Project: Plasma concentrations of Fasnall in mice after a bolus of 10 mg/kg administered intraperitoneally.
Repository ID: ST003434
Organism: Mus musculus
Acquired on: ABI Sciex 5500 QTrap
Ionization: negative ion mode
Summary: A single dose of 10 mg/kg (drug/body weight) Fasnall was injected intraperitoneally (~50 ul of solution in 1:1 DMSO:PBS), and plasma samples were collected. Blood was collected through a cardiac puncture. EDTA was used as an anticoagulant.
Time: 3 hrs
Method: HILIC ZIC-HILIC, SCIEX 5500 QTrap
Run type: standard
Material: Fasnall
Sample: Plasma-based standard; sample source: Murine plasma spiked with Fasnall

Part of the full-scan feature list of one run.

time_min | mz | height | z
0.81 | 253.217 | 1.6e3 | -
1.23 | 78.960 | 4.1e2 | -
1.31 | 253.217 | 9.7e4 | -
1.34 | 255.230 | 4.3e5 | -
1.37 | 227.202 | 4.2e4 | -
1.45 | 143.108 | 5.6e4 | -
1.47 | 269.249 | 4.2e4 | -
2.50 | 227.202 | 3.2e3 | -
2.63 | 88.052 | 1.5e4 | -
3.10 | 87.009 | 1.1e7 | -
3.10 | 71.014 | 1.8e5 | -
3.13 | 73.030 | 3.6e4 | -
3.37 | 62.033 | 3.3e6 | -
3.37 | 59.015 | 5.3e4 | -
3.69 | 44.998 | 1.1e6 | -
3.72 | 147.045 | 2.4e5 | -
4.05 | 59.014 | 4.4e5 | -
4.09 | 78.960 | 3.1e2 | -
4.67 | 78.960 | 2.8e3 | -
5.03 | 87.009 | 7.5e2 | -
5.30 | 78.960 | 7.0e2 | -
5.32 | 78.960 | 3.5e2 | -
5.47 | 78.960 | 1.0e2 | -
5.65 | 99.009 | 1.0e3 | -
5.71 | 78.960 | 4.1e2 | -
5.82 | 78.960 | 4.1e2 | -
5.99 | 272.900 | 1.0e3 | -
6.06 | 120.012 | 1.6e4 | -
6.27 | 102.056 | 6.2e4 | -
6.31 | 128.035 | 1.4e4 | -
6.31 | 78.960 | 3.6e2 | -
6.40 | 79.957 | 1.9e6 | -
6.49 | 87.009 | 1.6e3 | -
6.53 | 88.040 | 3.0e4 | -
6.53 | 115.004 | 6.6e3 | -
6.56 | 128.035 | 1.0e4 | -
6.74 | 73.033 | 5.7e5 | -
6.74 | 99.009 | 7.5e4 | -
6.77 | 120.012 | 1.4e4 | -
7.00 | 115.004 | 6.2e3 | -
7.00 | 78.960 | 4.1e2 | -
7.12 | 120.012 | 4.7e4 | -
7.15 | 74.007 | 1.5e4 | -
7.22 | 120.012 | 4.5e4 | -
7.25 | 79.957 | 4.2e4 | -
7.29 | 71.014 | 2.8e5 | -
7.29 | 71.014 | 7.5e4 | -
7.32 | 115.004 | 7.3e5 | -
8.68 | 111.009 | 1.9e6 | -
8.68 | 408.011 | 1.4e2 | -
8.98 | 173.009 | 3.4e5 | -
